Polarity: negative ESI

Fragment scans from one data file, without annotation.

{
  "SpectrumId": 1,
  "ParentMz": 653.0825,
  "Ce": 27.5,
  "moz": [96.960, 295.062, 79.957],
  "y": [100, 4, 3]
}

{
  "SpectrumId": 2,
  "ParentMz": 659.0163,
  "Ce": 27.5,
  "moz": [217.003, 59.014, 374.992, 359.015, 174.993, 201.026, 517.004, 69.078, 192.958],
  "y": [100, 68, 52, 30, 28, 17, 8, 4, 4]
}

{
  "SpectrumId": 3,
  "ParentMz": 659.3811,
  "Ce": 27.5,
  "moz": [455.317, 456.320],
  "y": [100, 8]
}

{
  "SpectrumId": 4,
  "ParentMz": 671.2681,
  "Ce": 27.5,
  "moz": [671.268, 161.025, 177.104, 117.994],
  "y": [100, 12, 5, 5]
}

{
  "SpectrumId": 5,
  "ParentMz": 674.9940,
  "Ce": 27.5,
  "moz": [217.003, 374.992, 59.014, 174.993, 532.982, 359.015, 201.025],
  "y": [100, 73, 61, 29, 14, 11, 5]
}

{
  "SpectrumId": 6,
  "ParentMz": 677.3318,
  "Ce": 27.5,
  "moz": [211.135, 677.333, 61.988, 161.025, 300.793, 133.030, 305.238, 278.333],
  "y": [100, 36, 22, 22, 19, 18, 18, 16]
}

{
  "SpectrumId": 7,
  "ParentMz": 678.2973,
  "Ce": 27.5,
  "moz": [678.296, 296.143, 70.981, 78.959, 264.776],
  "y": [100, 56, 38, 35, 25]
}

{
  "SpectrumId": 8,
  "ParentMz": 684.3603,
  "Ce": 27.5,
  "moz": [211.134, 447.225, 161.025, 183.139, 623.341, 135.045, 253.093, 133.030, 212.138],
  "y": [100, 9, 6, 5, 5, 4, 4, 3, 3]
}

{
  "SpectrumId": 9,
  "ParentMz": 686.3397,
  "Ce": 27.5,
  "moz": [61.988],
  "y": [100]
}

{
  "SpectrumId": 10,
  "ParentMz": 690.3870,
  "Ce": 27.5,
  "moz": [485.328, 293.212, 486.331, 161.024, 59.014, 467.316, 135.045, 690.389, 133.030, 397.134, 179.035, 61.988, 71.014],
  "y": [100, 16, 9, 8, 8, 8, 5, 5, 4, 4, 3, 3, 3]
}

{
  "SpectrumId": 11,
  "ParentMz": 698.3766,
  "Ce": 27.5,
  "moz": [61.988],
  "y": [100]
}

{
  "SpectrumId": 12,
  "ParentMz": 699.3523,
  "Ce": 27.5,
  "moz": [501.323, 699.354, 502.326, 483.311, 161.025, 453.302, 197.022, 135.045],
  "y": [100, 15, 9, 7, 7, 6, 5, 4]
}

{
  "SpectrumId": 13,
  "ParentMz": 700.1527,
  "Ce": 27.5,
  "moz": [61.988],
  "y": [100]
}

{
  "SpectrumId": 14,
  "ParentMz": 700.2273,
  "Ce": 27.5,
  "moz": [700.227, 657.220, 255.234, 496.137, 571.182, 78.959, 236.981, 393.193, 61.988, 92.928, 493.033, 59.931, 80.091],
  "y": [100, 15, 13, 9, 8, 8, 7, 7, 7, 6, 6, 6, 6]
}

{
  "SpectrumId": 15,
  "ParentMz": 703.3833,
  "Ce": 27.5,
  "moz": [70.917, 70.920, 242.327, 71.775, 119.729, 123.618, 106.664, 111.747, 60.571],
  "y": [100, 95, 81, 73, 72, 72, 70, 68, 60]
}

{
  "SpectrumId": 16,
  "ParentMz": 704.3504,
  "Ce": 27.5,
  "moz": [61.988],
  "y": [100]
}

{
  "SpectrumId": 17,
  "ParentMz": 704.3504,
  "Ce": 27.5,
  "moz": [61.988],
  "y": [100]
}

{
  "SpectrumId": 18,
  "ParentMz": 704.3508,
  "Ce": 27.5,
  "moz": [61.988],
  "y": [100]
}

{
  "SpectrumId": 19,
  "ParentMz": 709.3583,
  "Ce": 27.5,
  "moz": [211.134, 199.098, 59.014, 183.139, 225.113, 447.224, 253.092, 709.358, 207.103, 133.030, 135.046, 161.025, 80.104, 101.024],
  "y": [100, 22, 13, 11, 9, 9, 9, 9, 9, 8, 8, 8, 8, 7]
}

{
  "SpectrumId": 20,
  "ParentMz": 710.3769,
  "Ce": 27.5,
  "moz": [61.988],
  "y": [100]
}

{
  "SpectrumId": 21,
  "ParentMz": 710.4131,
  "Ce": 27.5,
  "moz": [171.103, 277.218, 172.107, 59.014, 253.093, 407.194],
  "y": [100, 49, 5, 4, 4, 3]
}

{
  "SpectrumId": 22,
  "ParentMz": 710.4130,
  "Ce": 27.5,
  "moz": [277.218, 171.103, 278.221, 253.094, 172.107, 59.014, 235.083, 101.025, 408.688, 586.451, 52.931, 329.310],
  "y": [100, 96, 8, 6, 5, 5, 4, 4, 4, 4, 3, 3]
}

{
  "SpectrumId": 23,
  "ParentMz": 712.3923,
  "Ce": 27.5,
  "moz": [61.988],
  "y": [100]
}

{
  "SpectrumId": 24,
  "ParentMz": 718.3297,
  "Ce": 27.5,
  "moz": [61.988],
  "y": [100]
}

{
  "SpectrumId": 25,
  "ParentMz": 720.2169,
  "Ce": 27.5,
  "moz": [61.988],
  "y": [100]
}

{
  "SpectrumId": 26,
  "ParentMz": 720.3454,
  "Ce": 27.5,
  "moz": [61.988, 82.954],
  "y": [100, 8]
}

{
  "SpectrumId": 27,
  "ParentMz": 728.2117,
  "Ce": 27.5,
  "moz": [61.988],
  "y": [100]
}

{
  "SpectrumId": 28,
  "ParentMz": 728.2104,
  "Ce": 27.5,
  "moz": [61.988],
  "y": [100]
}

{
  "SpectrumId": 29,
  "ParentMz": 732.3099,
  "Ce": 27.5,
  "moz": [61.988],
  "y": [100]
}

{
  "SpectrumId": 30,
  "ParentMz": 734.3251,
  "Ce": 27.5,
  "moz": [61.988],
  "y": [100]
}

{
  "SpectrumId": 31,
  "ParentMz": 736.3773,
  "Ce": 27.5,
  "moz": [61.988],
  "y": [100]
}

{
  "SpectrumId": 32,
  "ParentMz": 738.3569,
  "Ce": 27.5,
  "moz": [61.988],
  "y": [100]
}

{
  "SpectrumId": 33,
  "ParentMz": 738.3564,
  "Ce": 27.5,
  "moz": [61.988],
  "y": [100]
}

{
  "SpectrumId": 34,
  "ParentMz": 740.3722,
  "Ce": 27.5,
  "moz": [61.988],
  "y": [100]
}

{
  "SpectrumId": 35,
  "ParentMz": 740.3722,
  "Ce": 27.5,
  "moz": [61.988],
  "y": [100]
}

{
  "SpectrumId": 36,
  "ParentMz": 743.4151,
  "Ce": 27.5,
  "moz": [211.134, 277.219, 220.834, 73.101, 333.712, 86.895],
  "y": [100, 64, 44, 42, 42, 40]
}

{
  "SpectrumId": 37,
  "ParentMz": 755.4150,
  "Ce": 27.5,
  "moz": [651.614, 400.454, 89.061, 115.922],
  "y": [100, 91, 77, 77]
}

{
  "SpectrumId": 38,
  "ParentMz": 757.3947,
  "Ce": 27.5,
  "moz": [461.205, 261.260, 277.217, 263.316, 72.028, 253.316, 230.951],
  "y": [100, 78, 72, 71, 67, 65, 64]
}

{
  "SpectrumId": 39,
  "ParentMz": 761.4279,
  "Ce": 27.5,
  "moz": [211.135, 277.216, 185.119, 116.928, 64.062, 261.172, 309.886],
  "y": [100, 94, 80, 57, 51, 50, 48]
}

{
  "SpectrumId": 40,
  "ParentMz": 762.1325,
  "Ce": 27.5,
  "moz": [339.051, 109.030, 295.061, 185.025, 321.041, 61.988, 277.051, 279.031, 186.032, 293.046, 280.037, 340.055, 135.046, 249.056],
  "y": [100, 39, 29, 28, 24, 23, 11, 9, 8, 8, 7, 6, 6, 6]
}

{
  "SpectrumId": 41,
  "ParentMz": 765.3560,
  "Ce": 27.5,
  "moz": [88.988, 60.993, 89.025],
  "y": [100, 17, 12]
}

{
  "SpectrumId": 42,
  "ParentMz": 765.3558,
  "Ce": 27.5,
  "moz": [88.988, 60.993, 89.024],
  "y": [100, 18, 9]
}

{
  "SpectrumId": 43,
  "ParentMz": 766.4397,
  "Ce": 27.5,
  "moz": [277.218, 209.119, 227.129, 253.093, 235.082, 59.014, 278.221, 83.050, 163.114],
  "y": [100, 71, 14, 8, 4, 4, 3, 3, 3]
}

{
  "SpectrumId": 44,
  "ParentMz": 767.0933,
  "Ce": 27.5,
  "moz": [96.960, 79.957],
  "y": [100, 4]
}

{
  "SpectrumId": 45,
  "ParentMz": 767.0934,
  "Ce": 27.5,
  "moz": [96.960, 79.957],
  "y": [100, 4]
}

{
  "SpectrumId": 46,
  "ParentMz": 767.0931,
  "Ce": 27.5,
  "moz": [96.960, 79.957],
  "y": [100, 4]
}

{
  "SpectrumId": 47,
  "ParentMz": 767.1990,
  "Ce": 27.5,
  "moz": [161.025, 455.135, 61.988, 72.993, 293.104, 133.030, 187.077, 135.045, 179.035, 231.103, 311.057, 219.103, 149.025, 275.093],
  "y": [100, 62, 60, 54, 49, 30, 24, 19, 16, 15, 14, 13, 11, 9]
}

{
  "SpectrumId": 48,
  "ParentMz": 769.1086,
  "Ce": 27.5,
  "moz": [96.960, 79.957, 519.094],
  "y": [100, 4, 3]
}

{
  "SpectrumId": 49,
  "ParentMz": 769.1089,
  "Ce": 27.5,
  "moz": [96.960, 79.957],
  "y": [100, 4]
}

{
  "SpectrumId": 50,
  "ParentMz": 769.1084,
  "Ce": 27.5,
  "moz": [96.960, 79.957],
  "y": [100, 4]
}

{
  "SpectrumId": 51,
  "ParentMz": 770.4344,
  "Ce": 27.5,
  "moz": [61.988],
  "y": [100]
}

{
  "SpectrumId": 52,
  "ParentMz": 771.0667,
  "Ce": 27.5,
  "moz": [96.960, 98.956, 350.997, 673.045, 232.955, 495.018, 479.024, 376.977, 99.926, 523.013, 335.002, 173.025, 204.960, 494.012],
  "y": [100, 33, 26, 26, 24, 22, 15, 14, 14, 12, 11, 10, 10, 10]
}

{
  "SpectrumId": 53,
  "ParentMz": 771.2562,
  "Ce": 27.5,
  "moz": [96.960, 79.957],
  "y": [100, 4]
}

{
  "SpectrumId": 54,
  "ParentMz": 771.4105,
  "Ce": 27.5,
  "moz": [223.135, 61.989, 59.014, 293.213, 161.025, 557.521, 724.882, 197.138, 665.327, 502.756, 124.108, 93.071, 175.043, 68.887],
  "y": [100, 54, 53, 51, 49, 49, 46, 45, 45, 43, 41, 41, 40, 39]
}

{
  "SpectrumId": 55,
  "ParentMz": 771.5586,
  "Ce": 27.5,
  "moz": [299.202, 300.205],
  "y": [100, 5]
}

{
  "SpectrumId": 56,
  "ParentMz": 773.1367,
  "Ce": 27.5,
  "moz": [433.078, 109.030, 339.051, 356.054, 371.077, 269.082, 321.041, 185.025, 159.045, 296.033, 389.088, 295.061, 344.053, 357.061],
  "y": [100, 38, 19, 14, 13, 12, 12, 11, 10, 10, 10, 9, 8, 7]
}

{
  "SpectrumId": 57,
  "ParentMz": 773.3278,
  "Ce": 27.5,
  "moz": [96.960, 78.959, 79.957],
  "y": [100, 4, 3]
}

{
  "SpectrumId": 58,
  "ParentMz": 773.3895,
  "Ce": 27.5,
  "moz": [293.213, 207.103, 61.988, 737.410, 253.093, 773.395, 225.112, 382.368, 211.134, 309.056, 396.268],
  "y": [100, 61, 39, 37, 23, 22, 19, 16, 14, 13, 13]
}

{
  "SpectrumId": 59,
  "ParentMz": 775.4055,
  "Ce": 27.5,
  "moz": [277.217, 225.113, 721.418, 61.988, 171.103, 207.102, 695.400, 461.203, 278.217, 81.965, 201.137, 79.016],
  "y": [100, 88, 52, 29, 29, 29, 19, 16, 15, 14, 13, 12]
}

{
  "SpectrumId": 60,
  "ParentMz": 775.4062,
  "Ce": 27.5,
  "moz": [161.024, 211.135, 61.988, 588.593, 761.109, 135.045],
  "y": [100, 95, 91, 84, 75, 69]
}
